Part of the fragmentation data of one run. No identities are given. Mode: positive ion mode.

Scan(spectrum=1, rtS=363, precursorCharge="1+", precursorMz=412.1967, mz=np.array([215.1065, 225.1280, 229.1227, 239.1084, 243.1381, 253.1232, 257.1176, 271.1330, 275.1281, 285.1482, 289.1435, 299.1273, 303.1228, 303.1591, 313.1434, 317.1388, 331.1541, 335.1488, 341.1378, 345.1330, 349.1647, 359.1489, 359.1873, 363.1447, 377.1594, 377.1983, 395.1713, 412.1997]), intensity=np.array([144, 142, 203, 137, 195, 167, 229, 274, 156, 254, 225, 275, 188, 237, 367, 343, 686, 194, 148, 244, 464, 594, 165, 254, 999, 193, 735, 221]))

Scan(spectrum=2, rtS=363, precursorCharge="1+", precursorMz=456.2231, mz=np.array([229.1223, 255.1383, 283.1327, 287.1276, 301.1432, 315.1221, 315.1591, 325.1438, 329.1377, 343.1537, 347.1496, 357.1705, 361.1287, 361.1647, 371.1494, 375.1406, 375.1838, 385.1625, 389.1640, 393.1491, 403.1362, 403.1791, 407.1781, 421.1458, 421.1941, 439.1564, 439.1994, 447.3469]), intensity=np.array([362, 442, 399, 463, 341, 431, 455, 384, 504, 633, 389, 434, 477, 519, 380, 592, 649, 354, 549, 518, 394, 884, 412, 673, 999, 387, 366, 410]))

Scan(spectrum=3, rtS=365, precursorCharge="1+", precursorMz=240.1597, mz=np.array([110.0601, 113.0962, 133.1012, 136.0758, 161.0835, 165.1276, 176.1071, 180.1006, 184.0968, 190.1228, 191.1067, 208.1334, 240.1568]), intensity=np.array([53, 39, 60, 87, 37, 156, 341, 41, 37, 36, 211, 999, 316]))

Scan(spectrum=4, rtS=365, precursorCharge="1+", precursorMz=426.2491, mz=np.array([79.0545, 94.0653, 95.0493, 96.0809, 97.0650, 99.0441, 99.0806, 109.0650, 114.0915, 137.0598, 143.1068, 173.0811, 184.0969, 213.1277, 217.1228, 231.1388, 249.1495, 285.1481, 313.1430, 327.1590, 331.1545, 345.1698, 373.1651, 391.1366, 391.1757, 408.2395, 409.1862, 426.2530]), intensity=np.array([119, 113, 124, 999, 148, 673, 95, 117, 166, 106, 112, 141, 151, 95, 100, 115, 100, 114, 117, 129, 96, 206, 179, 135, 315, 567, 173, 355]))

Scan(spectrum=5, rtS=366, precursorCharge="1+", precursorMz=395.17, mz=np.array([107.0856, 109.0649, 157.1014, 159.0811, 173.0959, 187.1120, 211.1129, 213.1270, 215.1072, 225.1281, 229.1222, 243.1382, 253.1220, 257.1175, 271.1330, 285.1487, 299.1278, 303.1225, 303.1589, 313.1428, 317.1385, 331.1544, 349.1651, 359.1453, 359.1879, 363.1446, 377.1574, 395.1693]), intensity=np.array([293, 356, 349, 317, 291, 310, 385, 306, 363, 286, 486, 365, 327, 465, 507, 429, 396, 349, 318, 494, 474, 681, 415, 374, 378, 337, 690, 999]))

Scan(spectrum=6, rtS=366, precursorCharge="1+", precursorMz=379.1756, mz=np.array([119.0856, 133.1014, 135.0803, 159.0808, 171.1169, 183.1167, 187.1120, 199.1116, 213.0914, 213.1273, 215.1069, 227.1076, 241.1231, 255.1385, 259.1319, 269.1536, 273.1485, 283.1331, 287.1327, 297.1487, 301.1440, 315.1589, 319.1554, 333.1706, 343.1544, 361.1655, 362.1652, 379.1751]), intensity=np.array([248, 195, 194, 203, 293, 198, 211, 232, 195, 220, 202, 249, 317, 297, 197, 227, 249, 268, 199, 279, 287, 420, 226, 303, 360, 530, 212, 999]))

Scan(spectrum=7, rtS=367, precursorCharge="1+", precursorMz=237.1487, mz=np.array([81.0702, 83.0494, 93.0700, 99.0442, 105.0700, 107.0856, 109.0649, 119.0857, 121.0649, 121.1012, 131.0856, 133.1014, 135.0805, 137.0599, 139.0755, 149.0963, 151.0755, 159.1170, 161.0962, 163.0756, 173.1328, 177.0912, 177.1275, 181.0861, 191.1068, 191.1432, 219.1380, 237.1487]), intensity=np.array([25, 26, 44, 43, 31, 35, 55, 36, 61, 31, 54, 36, 68, 56, 35, 31, 29, 278, 28, 97, 33, 37, 87, 147, 25, 25, 95, 999]))

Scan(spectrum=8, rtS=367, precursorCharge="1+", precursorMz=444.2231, mz=np.array([89.0598, 99.0442, 103.0391, 133.0860, 281.1146, 285.1483, 289.1067, 289.1429, 303.1226, 313.1433, 317.1384, 331.1238, 331.1524, 345.1703, 349.1281, 349.1651, 359.1497, 363.1423, 363.1811, 377.1174, 377.1646, 381.1506, 391.1785, 395.1252, 395.1783, 409.1398, 409.1963, 427.1535]), intensity=np.array([999, 322, 439, 683, 331, 347, 356, 340, 474, 446, 322, 432, 484, 396, 644, 508, 386, 417, 387, 398, 538, 369, 787, 381, 425, 662, 579, 380]))

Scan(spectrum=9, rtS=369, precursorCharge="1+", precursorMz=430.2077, mz=np.array([89.0600, 99.0442, 109.0651, 133.0863, 215.1072, 229.1232, 257.1174, 271.1338, 275.1280, 285.1122, 289.1435, 299.1278, 303.1233, 317.1385, 321.1331, 331.1542, 335.1494, 345.1335, 349.1278, 349.1655, 353.1602, 359.1486, 363.1446, 367.1765, 377.1593, 381.1566, 395.1720, 413.1859]), intensity=np.array([750, 982, 389, 366, 423, 398, 377, 437, 486, 376, 482, 383, 536, 754, 413, 467, 824, 405, 376, 645, 411, 379, 761, 462, 917, 546, 999, 394]))

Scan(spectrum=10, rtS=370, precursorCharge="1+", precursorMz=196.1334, mz=np.array([150.0915, 150.1277, 164.1071, 178.1228, 196.1333]), intensity=np.array([110, 32, 64, 999, 786]))

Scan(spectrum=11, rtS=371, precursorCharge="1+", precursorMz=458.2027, mz=np.array([89.0599, 161.0958, 173.0962, 243.1018, 271.1328, 285.1128, 299.1283, 317.1383, 327.1224, 331.1168, 331.1547, 345.1374, 345.1660, 359.1484, 363.1444, 373.1252, 377.1595, 387.1834, 391.1331, 391.1838, 395.1711, 405.1451, 405.1984, 409.1459, 423.1599, 423.2083, 441.1736, 447.3490]), intensity=np.array([376, 334, 355, 336, 362, 325, 342, 447, 420, 386, 446, 532, 501, 455, 610, 396, 736, 454, 524, 429, 398, 451, 463, 493, 999, 329, 394, 350]))

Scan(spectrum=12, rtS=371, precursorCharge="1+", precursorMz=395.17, mz=np.array([107.0857, 119.0856, 135.0803, 145.1013, 157.1010, 159.0805, 171.1165, 173.0958, 199.1120, 211.1121, 215.1074, 225.1281, 229.1223, 239.1071, 243.1384, 257.1181, 271.1328, 285.1482, 289.1437, 299.1274, 313.1429, 317.1388, 331.1536, 335.1501, 349.1657, 359.1480, 377.1574, 395.1697]), intensity=np.array([289, 276, 254, 291, 297, 254, 281, 314, 280, 265, 362, 252, 342, 256, 262, 284, 453, 383, 300, 399, 383, 484, 450, 260, 285, 374, 672, 999]))

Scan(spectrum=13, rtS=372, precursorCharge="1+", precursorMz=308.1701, mz=np.array([87.0442, 101.0598, 105.0547, 119.0704, 155.0704, 173.0810, 187.0966, 191.0916, 205.1073, 259.1177]), intensity=np.array([717, 999, 42, 878, 428, 296, 126, 60, 295, 32]))

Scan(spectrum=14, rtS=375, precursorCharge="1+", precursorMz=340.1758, mz=np.array([145.1013, 157.1016, 159.1170, 171.1167, 173.1329, 175.1116, 199.1116, 201.1274, 203.1069, 207.1015, 217.1227, 231.1378, 245.1174, 259.1331, 259.1690, 263.1270, 273.1113, 277.1435, 287.1280, 287.1640, 291.1227, 305.1382, 305.1745, 308.1501, 322.1684, 323.1490, 323.1855, 340.1777]), intensity=np.array([142, 149, 202, 137, 253, 125, 280, 238, 157, 162, 342, 217, 300, 300, 160, 179, 200, 329, 221, 243, 216, 999, 339, 154, 159, 955, 262, 226]))

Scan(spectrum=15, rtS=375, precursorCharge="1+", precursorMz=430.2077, mz=np.array([99.0442, 107.0857, 215.1081, 229.1232, 243.1390, 257.1184, 271.1332, 275.1278, 285.1122, 289.1433, 299.1273, 303.1228, 303.1587, 317.1384, 321.1328, 331.1535, 335.1118, 335.1492, 345.1336, 349.1273, 349.1655, 353.1604, 359.1490, 363.1443, 367.1762, 377.1593, 381.1540, 395.1723]), intensity=np.array([408, 381, 373, 462, 387, 403, 472, 400, 393, 439, 594, 556, 417, 842, 407, 567, 374, 702, 564, 515, 868, 517, 365, 810, 510, 929, 584, 999]))

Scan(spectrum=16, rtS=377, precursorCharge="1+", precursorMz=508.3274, mz=np.array([79.0544, 81.0698, 89.0600, 91.0545, 93.0701, 99.0443, 105.0700, 107.0856, 109.0652, 110.0966, 121.0653, 121.1011, 133.0653, 133.1017, 135.0811, 135.1171, 147.0808, 159.0809, 161.0965, 173.0965, 427.1702, 434.3270, 445.1808, 447.3523, 472.3063, 473.1784, 490.3177, 508.3287]), intensity=np.array([35, 61, 53, 37, 54, 36, 32, 43, 57, 478, 22, 19, 21, 20, 46, 19, 40, 39, 33, 20, 26, 89, 28, 38, 120, 46, 496, 999]))

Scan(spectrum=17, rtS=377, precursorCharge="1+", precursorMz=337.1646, mz=np.array([107.0856, 109.0649, 119.0857, 133.1013, 135.0805, 143.0858, 145.1012, 157.1014, 159.1169, 161.0962, 171.1167, 173.0964, 185.1328, 187.1120, 199.1121, 203.1062, 213.1276, 217.1224, 231.1377, 245.1168, 245.1538, 255.1381, 259.1335, 273.1489, 291.1591, 301.1433, 319.1542, 337.1645]), intensity=np.array([314, 335, 316, 297, 314, 306, 353, 346, 396, 336, 506, 303, 344, 320, 330, 343, 370, 370, 449, 396, 395, 328, 494, 634, 485, 588, 915, 999]))

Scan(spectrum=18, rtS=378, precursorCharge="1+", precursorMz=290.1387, mz=np.array([133.0285, 135.0441, 183.1168, 194.0729, 195.1014, 209.0964, 211.1119, 213.1121, 216.1020, 223.0965, 227.1070, 230.1175, 255.1015, 258.1123, 273.1119, 290.1389]), intensity=np.array([79, 92, 106, 38, 40, 999, 240, 37, 61, 37, 294, 46, 402, 185, 881, 99]))

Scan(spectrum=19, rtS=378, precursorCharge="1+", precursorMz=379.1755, mz=np.array([107.0856, 119.0858, 135.0806, 157.1014, 159.1173, 171.1171, 173.0963, 185.1330, 213.1276, 215.1074, 227.1070, 241.1222, 245.1167, 255.1382, 269.1194, 269.1540, 273.1471, 283.1332, 287.1644, 297.1483, 301.1436, 315.1589, 319.1550, 333.1704, 343.1540, 347.1528, 361.1651, 379.1750]), intensity=np.array([245, 261, 226, 243, 219, 213, 264, 215, 254, 210, 286, 257, 223, 292, 233, 267, 222, 275, 217, 286, 386, 420, 224, 245, 419, 234, 585, 999]))

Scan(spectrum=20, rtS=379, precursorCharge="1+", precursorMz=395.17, mz=np.array([109.0648, 119.0856, 145.1011, 157.1015, 161.0960, 171.1170, 173.0962, 197.1329, 203.1062, 211.1118, 215.1080, 229.1232, 243.1384, 257.1172, 271.1329, 285.1484, 289.1437, 299.1278, 313.1429, 317.1392, 331.1543, 345.1330, 359.1480, 359.1858, 363.1450, 377.1562, 377.2052, 395.1691]), intensity=np.array([343, 279, 290, 335, 282, 285, 299, 287, 280, 300, 280, 332, 320, 304, 436, 333, 283, 393, 326, 426, 512, 277, 379, 281, 298, 588, 291, 999]))

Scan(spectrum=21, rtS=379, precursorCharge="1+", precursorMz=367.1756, mz=np.array([99.0805, 107.0856, 109.0649, 117.0547, 117.0912, 131.0857, 133.1013, 145.1013, 157.1013, 159.0807, 159.1166, 171.1169, 173.0961, 187.1117, 201.1272, 215.1076, 229.1226, 243.1014, 243.1380, 257.1541, 271.1331, 285.1487, 289.1435, 303.1593, 317.1393, 331.1542, 349.1652, 367.1733]), intensity=np.array([188, 183, 187, 999, 483, 177, 177, 196, 203, 183, 170, 173, 191, 189, 175, 239, 210, 175, 220, 195, 220, 246, 221, 325, 183, 296, 331, 500]))

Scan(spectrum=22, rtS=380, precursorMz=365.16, mz=np.array([105.0699, 109.0650, 135.0805, 157.1014, 159.1170, 171.1171, 173.0963, 185.1331, 199.1118, 203.1071, 213.1281, 217.1226, 227.1078, 241.1224, 245.1171, 255.1379, 259.1330, 269.1182, 273.1487, 283.1691, 287.1278, 301.1433, 301.1795, 319.1541, 329.1753, 347.1490, 347.1862, 365.1621]), intensity=np.array([261, 226, 222, 291, 249, 276, 266, 240, 272, 238, 255, 232, 280, 280, 234, 230, 339, 243, 234, 260, 314, 324, 345, 256, 261, 453, 417, 999]))

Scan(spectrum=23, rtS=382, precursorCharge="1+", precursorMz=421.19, mz=np.array([81.0701, 93.0699, 99.0440, 107.0858, 117.0547, 119.0858, 133.1013, 147.0808, 157.1019, 161.0963, 173.0962, 183.1166, 199.1124, 229.1218, 255.1382, 279.1379, 297.1485, 311.1640, 315.1586, 325.1432, 339.1596, 343.1545, 357.1703, 375.1804, 385.1617, 389.1660, 403.1758, 421.1858]), intensity=np.array([192, 207, 432, 215, 396, 178, 216, 197, 259, 221, 210, 245, 199, 211, 219, 178, 259, 202, 221, 216, 208, 224, 311, 185, 275, 200, 405, 999]))

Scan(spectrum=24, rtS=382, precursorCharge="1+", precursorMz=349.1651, mz=np.array([119.0856, 131.0854, 135.0807, 157.1017, 159.1172, 161.0963, 171.1172, 173.0966, 183.1170, 187.1119, 197.1329, 201.1275, 211.1126, 215.1074, 225.1279, 229.1222, 243.1381, 257.1187, 257.1539, 271.1329, 285.1489, 289.1444, 303.1589, 313.1434, 313.1799, 331.1542, 331.1913, 349.1643]), intensity=np.array([200, 182, 182, 259, 190, 180, 261, 188, 230, 197, 187, 208, 199, 191, 199, 233, 310, 189, 266, 290, 386, 222, 338, 279, 194, 534, 287, 999]))

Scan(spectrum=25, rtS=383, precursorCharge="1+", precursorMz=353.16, mz=np.array([95.0493, 105.0699, 107.0857, 123.0806, 145.1014, 159.1173, 171.1169, 173.0964, 187.1120, 201.1276, 215.1070, 229.1223, 233.1174, 243.1382, 247.1328, 257.1174, 261.1491, 275.1282, 289.1440, 293.1388, 303.1230, 307.1539, 317.1384, 317.1746, 335.1487, 335.1855, 336.1502, 353.1584]), intensity=np.array([433, 432, 500, 501, 457, 559, 422, 537, 712, 554, 658, 919, 459, 568, 535, 590, 447, 779, 825, 496, 440, 548, 457, 467, 760, 526, 423, 999]))

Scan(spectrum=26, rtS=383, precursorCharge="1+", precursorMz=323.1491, mz=np.array([81.0701, 117.0549, 119.0854, 133.1014, 157.1015, 159.1173, 161.0961, 171.1170, 175.1120, 189.0912, 189.1272, 199.1122, 203.1065, 217.1224, 221.0923, 227.1068, 231.1008, 231.1381, 245.1170, 259.1333, 259.1687, 263.1278, 277.1436, 287.1278, 287.1639, 305.1382, 305.1745, 323.1476]), intensity=np.array([365, 416, 378, 364, 447, 372, 336, 483, 424, 377, 396, 483, 465, 539, 398, 369, 359, 362, 567, 486, 328, 391, 482, 426, 424, 711, 647, 999]))

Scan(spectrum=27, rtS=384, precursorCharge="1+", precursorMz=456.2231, mz=np.array([93.0701, 99.0440, 227.1073, 241.1233, 255.1370, 283.1331, 297.1483, 301.1431, 315.1594, 329.1390, 343.1542, 347.1492, 357.1704, 361.1297, 361.1645, 371.1505, 375.1401, 375.1821, 385.1611, 389.1612, 393.1474, 393.1972, 403.1758, 407.1765, 421.1448, 421.1899, 439.1972, 447.3470]), intensity=np.array([409, 346, 394, 369, 376, 406, 368, 397, 452, 437, 591, 389, 571, 467, 561, 470, 406, 640, 389, 511, 414, 416, 853, 650, 480, 999, 483, 455]))

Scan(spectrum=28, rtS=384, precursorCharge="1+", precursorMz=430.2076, mz=np.array([119.0854, 135.0806, 173.0961, 243.1380, 257.1178, 271.1330, 275.1276, 285.1122, 285.1479, 289.1429, 299.1273, 303.1223, 303.1584, 317.1385, 321.1335, 331.1541, 335.1487, 345.1329, 349.1276, 349.1653, 353.1594, 359.1853, 363.1441, 367.1766, 377.1575, 381.1562, 395.1712, 413.1850]), intensity=np.array([411, 392, 385, 392, 493, 476, 444, 440, 428, 570, 412, 548, 419, 715, 410, 457, 787, 603, 423, 577, 494, 386, 801, 569, 934, 700, 999, 437]))

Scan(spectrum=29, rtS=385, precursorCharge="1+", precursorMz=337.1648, mz=np.array([107.0857, 109.0651, 119.0858, 133.1012, 145.1014, 157.1015, 159.1172, 171.1170, 173.0965, 175.1121, 185.1329, 189.0913, 199.1118, 203.1067, 213.1277, 217.1226, 227.1438, 231.1379, 241.1223, 245.1170, 245.1535, 259.1330, 273.1487, 291.1592, 301.1435, 319.1542, 319.1908, 337.1642]), intensity=np.array([301, 259, 240, 279, 308, 417, 292, 364, 260, 282, 272, 292, 280, 340, 261, 332, 259, 423, 292, 256, 306, 428, 520, 355, 355, 657, 247, 999]))

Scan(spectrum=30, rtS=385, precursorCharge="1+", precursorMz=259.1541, mz=np.array([79.0545, 81.0701, 83.0492, 83.0857, 91.0544, 93.0700, 97.1013, 107.0857, 109.1013, 111.0804, 125.0962, 129.0183, 135.0805, 143.0853, 143.1065, 149.0714, 153.0912, 157.1017, 157.1222, 171.1018, 171.1172, 185.1315, 189.1123, 199.1267, 203.1279, 213.1267, 227.1181, 259.1541]), intensity=np.array([107, 67, 33, 178, 34, 94, 706, 275, 50, 54, 999, 33, 203, 35, 46, 82, 222, 79, 63, 130, 40, 38, 413, 52, 414, 34, 248, 429]))

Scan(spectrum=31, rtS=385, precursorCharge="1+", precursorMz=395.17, mz=np.array([95.0492, 109.0650, 131.0856, 133.1013, 145.1012, 157.1014, 159.1169, 187.1120, 201.0917, 203.1061, 211.1122, 215.1069, 229.1229, 243.1385, 253.1233, 271.1327, 285.1489, 299.1280, 299.1642, 317.1386, 331.1540, 345.1342, 349.1656, 359.1493, 359.1872, 363.1449, 377.1563, 395.1690]), intensity=np.array([241, 307, 255, 305, 259, 291, 242, 265, 265, 245, 285, 348, 401, 273, 267, 385, 403, 338, 249, 354, 407, 247, 273, 308, 339, 284, 455, 999]))

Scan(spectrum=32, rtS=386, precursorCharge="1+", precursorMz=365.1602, mz=np.array([107.0858, 109.0648, 145.1013, 157.1015, 159.1168, 171.1170, 187.1116, 199.1118, 203.1066, 213.1274, 217.1216, 227.1072, 231.1379, 241.1229, 245.1170, 255.1368, 259.1331, 269.1189, 269.1524, 287.1279, 301.1432, 301.1796, 319.1542, 329.1379, 329.1751, 347.1487, 347.1860, 365.1585]), intensity=np.array([308, 254, 246, 341, 282, 325, 249, 320, 231, 308, 272, 250, 222, 366, 260, 257, 320, 252, 231, 362, 406, 316, 332, 308, 350, 480, 417, 999]))

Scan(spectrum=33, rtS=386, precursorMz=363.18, mz=np.array([107.0855, 119.0855, 121.0649, 157.1012, 159.1169, 171.1166, 173.0963, 183.1165, 199.1120, 211.1481, 225.1277, 229.1225, 239.1423, 243.1383, 257.1540, 267.1380, 271.1333, 271.1666, 281.1535, 285.1486, 299.1642, 303.1595, 317.1391, 317.1749, 327.1589, 345.1328, 345.1703, 363.1805]), intensity=np.array([231, 268, 219, 258, 248, 261, 242, 243, 216, 224, 257, 221, 269, 251, 304, 245, 298, 239, 232, 330, 387, 239, 227, 307, 324, 283, 624, 999]))

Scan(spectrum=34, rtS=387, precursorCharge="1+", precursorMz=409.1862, mz=np.array([95.0855, 105.0699, 107.0856, 119.0856, 145.1014, 157.1013, 171.1167, 173.0967, 187.1121, 215.1072, 229.1232, 243.1377, 253.1226, 257.1548, 267.1382, 271.1332, 285.1256, 285.1490, 303.1590, 313.1138, 313.1446, 327.1591, 331.1537, 345.1357, 373.1641, 377.1611, 391.1750, 409.1863]), intensity=np.array([437, 411, 430, 466, 454, 406, 403, 442, 407, 415, 497, 448, 439, 424, 453, 581, 628, 563, 404, 619, 400, 433, 502, 784, 534, 494, 704, 999]))

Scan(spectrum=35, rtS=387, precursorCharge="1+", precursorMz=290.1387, mz=np.array([133.0285, 135.0441, 183.1169, 194.0725, 209.0964, 211.1119, 227.1069, 237.0915, 255.1016, 273.1121, 290.1395]), intensity=np.array([90, 88, 127, 36, 999, 299, 354, 41, 533, 717, 76]))

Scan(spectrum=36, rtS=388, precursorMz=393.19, mz=np.array([93.0699, 105.0701, 107.0856, 109.0651, 119.0856, 145.1017, 157.1012, 189.0912, 213.1274, 227.1075, 227.1431, 229.1224, 241.1220, 255.1017, 255.1375, 269.1536, 283.1326, 297.1118, 297.1482, 301.1429, 315.1226, 315.1594, 329.1748, 347.1486, 357.1706, 375.1375, 375.1825, 393.1893]), intensity=np.array([384, 429, 422, 446, 480, 374, 487, 442, 377, 366, 435, 372, 392, 393, 517, 460, 542, 365, 512, 400, 461, 368, 583, 411, 464, 598, 982, 999]))

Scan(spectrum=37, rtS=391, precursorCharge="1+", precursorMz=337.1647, mz=np.array([107.0855, 109.0648, 119.0856, 133.1012, 135.0806, 145.1013, 157.1015, 159.1171, 161.0962, 171.1172, 185.0964, 189.0914, 199.1125, 203.1069, 213.1277, 217.1229, 231.1382, 241.1229, 245.1530, 255.1384, 259.1331, 273.1486, 288.1223, 291.1590, 301.1432, 319.1538, 319.1900, 337.1646]), intensity=np.array([278, 277, 285, 279, 257, 321, 305, 365, 321, 338, 278, 269, 301, 280, 363, 291, 317, 296, 329, 275, 496, 516, 259, 441, 423, 743, 347, 999]))

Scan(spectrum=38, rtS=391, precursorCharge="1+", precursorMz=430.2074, mz=np.array([117.0548, 149.0236, 171.0654, 173.0958, 187.1124, 189.0766, 215.1073, 229.1235, 257.1173, 271.1337, 275.1282, 289.1431, 299.1280, 303.1223, 317.1383, 321.1336, 331.1543, 335.1492, 345.1327, 345.1704, 349.1655, 353.1597, 363.1438, 367.1761, 377.1572, 377.2038, 381.1548, 395.1715]), intensity=np.array([491, 418, 451, 362, 343, 398, 408, 376, 410, 362, 389, 469, 355, 513, 755, 440, 426, 685, 439, 379, 616, 425, 892, 425, 648, 376, 710, 999]))

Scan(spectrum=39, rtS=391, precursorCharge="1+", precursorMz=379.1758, mz=np.array([109.0650, 119.0856, 145.1012, 157.1012, 161.0962, 171.1173, 173.0968, 187.1116, 199.1116, 213.1282, 215.1073, 227.1070, 241.1220, 255.1373, 259.1330, 273.1487, 283.1333, 297.1488, 301.1432, 315.1273, 315.1647, 319.1546, 329.1383, 333.1702, 343.1544, 347.1531, 361.1649, 379.1747]), intensity=np.array([215, 249, 217, 292, 228, 271, 236, 221, 242, 229, 251, 231, 294, 321, 218, 246, 275, 231, 381, 272, 383, 259, 237, 379, 385, 291, 605, 999]))

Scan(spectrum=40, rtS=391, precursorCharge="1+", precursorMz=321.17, mz=np.array([100.0758, 107.0856, 109.0647, 117.1023, 119.0857, 133.1015, 145.1012, 157.1015, 159.1167, 161.0961, 171.1172, 173.0961, 173.1326, 183.1166, 187.1121, 199.1114, 201.0912, 201.1273, 215.1074, 229.1226, 243.1379, 253.2274, 257.1537, 261.1477, 275.1644, 285.1487, 303.1591, 321.1695]), intensity=np.array([327, 226, 218, 507, 217, 212, 269, 230, 232, 220, 241, 315, 261, 227, 246, 232, 269, 253, 255, 294, 316, 370, 358, 271, 327, 303, 629, 999]))

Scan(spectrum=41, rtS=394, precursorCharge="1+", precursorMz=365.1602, mz=np.array([109.0648, 123.0804, 137.0599, 145.1011, 157.1016, 159.1166, 161.0962, 171.1172, 185.0964, 199.1126, 213.1275, 227.1071, 241.1227, 255.1390, 259.1323, 273.1490, 283.1693, 287.1281, 287.1642, 301.1437, 301.1800, 305.1385, 319.1535, 329.1378, 329.1752, 347.1489, 347.1860, 365.1581]), intensity=np.array([238, 222, 224, 260, 285, 229, 239, 272, 225, 245, 262, 235, 247, 293, 338, 292, 245, 319, 355, 347, 339, 250, 375, 231, 358, 485, 382, 999]))

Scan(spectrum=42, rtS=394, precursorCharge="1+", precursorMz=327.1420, mz=np.array([105.0702, 107.0857, 119.0858, 121.1015, 123.0806, 133.1015, 145.1012, 147.0807, 149.0965, 157.1013, 161.0961, 175.0762, 175.1119, 189.0911, 189.1281, 203.1070, 207.1014, 209.0788, 217.0874, 217.1230, 221.1161, 227.0895, 231.1016, 235.0960, 235.1326, 249.1114, 277.1073, 327.1417]), intensity=np.array([111, 166, 144, 114, 125, 137, 111, 159, 120, 139, 191, 149, 114, 208, 114, 146, 142, 189, 127, 130, 143, 262, 162, 137, 114, 195, 128, 999]))

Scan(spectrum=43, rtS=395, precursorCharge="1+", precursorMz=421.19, mz=np.array([89.0596, 105.0704, 107.0856, 109.0647, 117.0547, 119.0860, 121.0651, 123.0806, 133.1011, 135.0804, 143.0859, 157.1012, 161.0962, 185.0963, 215.1073, 241.1233, 255.1376, 283.1338, 297.1486, 325.1439, 329.1753, 339.1588, 343.1546, 357.1708, 385.1612, 389.1619, 403.1754, 421.1844]), intensity=np.array([171, 181, 195, 159, 204, 159, 165, 175, 172, 197, 157, 198, 166, 165, 166, 172, 210, 177, 238, 167, 155, 168, 222, 286, 197, 155, 347, 999]))

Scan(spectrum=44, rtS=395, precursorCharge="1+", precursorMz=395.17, mz=np.array([93.0700, 105.0697, 107.0853, 109.0647, 133.1013, 145.1011, 157.1010, 159.1171, 171.1166, 173.0960, 211.1131, 215.1069, 225.1277, 229.1230, 243.1381, 257.1180, 257.1527, 271.1331, 285.1479, 299.1271, 299.1643, 317.1384, 331.1544, 345.1335, 359.1480, 377.1570, 377.2045, 395.1658]), intensity=np.array([272, 255, 299, 273, 341, 321, 292, 261, 251, 252, 251, 309, 266, 349, 330, 313, 254, 427, 269, 284, 252, 438, 356, 265, 270, 494, 272, 999]))

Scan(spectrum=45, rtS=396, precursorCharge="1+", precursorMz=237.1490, mz=np.array([93.0700, 99.0442, 105.0700, 107.0858, 109.0649, 119.0857, 121.0649, 121.1012, 131.0857, 133.1013, 135.0807, 135.1169, 137.0600, 139.0755, 145.1014, 149.0966, 151.0755, 159.1171, 161.0961, 163.0755, 173.1328, 177.0913, 177.1273, 181.0862, 191.1068, 191.1434, 219.1384, 237.1487]), intensity=np.array([33, 29, 24, 37, 48, 33, 53, 29, 44, 32, 55, 24, 50, 36, 27, 26, 25, 257, 28, 91, 38, 46, 89, 123, 29, 24, 107, 999]))

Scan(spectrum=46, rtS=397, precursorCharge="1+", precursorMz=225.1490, mz=np.array([85.0650, 93.0700, 95.0857, 99.0442, 105.0700, 107.0858, 109.0652, 109.1014, 119.0858, 121.1014, 123.0805, 123.1168, 133.1014, 137.0963, 147.0807, 147.1169, 149.0964, 151.0757, 161.1329, 165.0914, 165.1275, 179.1070, 179.1432, 189.1280, 193.0865, 207.1034, 207.1384, 225.1482]), intensity=np.array([46, 56, 72, 47, 101, 104, 69, 77, 113, 999, 95, 64, 64, 81, 82, 60, 117, 70, 168, 151, 78, 67, 101, 47, 79, 47, 421, 254]))

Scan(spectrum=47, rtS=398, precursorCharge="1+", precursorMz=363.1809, mz=np.array([81.0700, 95.0855, 105.0699, 107.0858, 157.1016, 159.1170, 171.1172, 173.0958, 183.1173, 211.1129, 211.1482, 225.1279, 229.1234, 239.1073, 239.1430, 243.1391, 257.1552, 267.1382, 271.1336, 271.1679, 285.1487, 299.1645, 317.1750, 327.1595, 331.1577, 345.1330, 345.1705, 363.1803]), intensity=np.array([190, 178, 186, 199, 223, 186, 245, 179, 223, 244, 186, 199, 195, 184, 219, 227, 234, 185, 244, 301, 297, 292, 309, 378, 178, 198, 560, 999]))

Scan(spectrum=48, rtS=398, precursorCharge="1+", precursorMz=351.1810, mz=np.array([107.0858, 109.0649, 133.1012, 145.1012, 157.1015, 159.1171, 171.1172, 185.0966, 185.1329, 187.1117, 199.1122, 203.1067, 213.1277, 227.1433, 231.1019, 245.1171, 245.1541, 255.1378, 259.1329, 259.1691, 269.1537, 273.1155, 273.1487, 287.1645, 305.1382, 315.1592, 333.1700, 351.1806]), intensity=np.array([313, 353, 326, 348, 442, 343, 347, 305, 303, 353, 379, 319, 332, 376, 302, 307, 344, 303, 354, 294, 294, 320, 385, 582, 301, 462, 740, 999]))

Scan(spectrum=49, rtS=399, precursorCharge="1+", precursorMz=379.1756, mz=np.array([81.0701, 107.0856, 109.0649, 119.0856, 133.1015, 135.0807, 145.1015, 157.1015, 159.1172, 171.1168, 173.0964, 199.1118, 213.1279, 227.1078, 227.1428, 241.1233, 245.1181, 255.1382, 269.1527, 273.1487, 283.1335, 297.1494, 301.1436, 315.1597, 333.1705, 343.1546, 361.1653, 379.1747]), intensity=np.array([175, 160, 171, 161, 170, 153, 186, 207, 154, 194, 160, 191, 194, 173, 176, 183, 147, 224, 146, 205, 197, 150, 259, 339, 224, 210, 432, 999]))

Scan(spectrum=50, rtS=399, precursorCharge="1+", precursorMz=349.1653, mz=np.array([95.0857, 107.0858, 119.0855, 133.1013, 145.1012, 157.1014, 159.1169, 171.1172, 173.0962, 183.1172, 187.1120, 211.1129, 225.1275, 229.1231, 239.1438, 243.1382, 257.1166, 257.1544, 271.1336, 285.1488, 285.1849, 289.1444, 303.1594, 313.1437, 313.1798, 331.1543, 331.1918, 349.1642]), intensity=np.array([242, 255, 265, 319, 292, 239, 236, 236, 228, 229, 235, 298, 248, 266, 276, 340, 230, 309, 341, 424, 260, 275, 397, 285, 322, 618, 368, 999]))

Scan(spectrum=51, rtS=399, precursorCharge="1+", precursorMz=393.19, mz=np.array([89.0599, 93.0699, 99.0442, 107.0856, 119.0855, 131.0859, 145.1012, 157.1014, 171.1171, 173.0961, 213.1270, 227.1077, 255.1393, 269.1186, 269.1538, 287.1284, 287.1649, 297.1491, 311.1642, 315.1592, 329.1753, 333.1709, 347.1862, 357.1705, 361.1669, 375.1424, 375.1821, 393.1909]), intensity=np.array([218, 221, 286, 242, 237, 246, 244, 289, 267, 219, 239, 245, 264, 237, 298, 225, 240, 288, 275, 275, 387, 218, 245, 368, 257, 221, 703, 999]))

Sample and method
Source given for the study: environmental samples
Instrument: Q Exactive
Setting: coral reef, Moorea
Extract: solid-phase extraction (PPL)
Material: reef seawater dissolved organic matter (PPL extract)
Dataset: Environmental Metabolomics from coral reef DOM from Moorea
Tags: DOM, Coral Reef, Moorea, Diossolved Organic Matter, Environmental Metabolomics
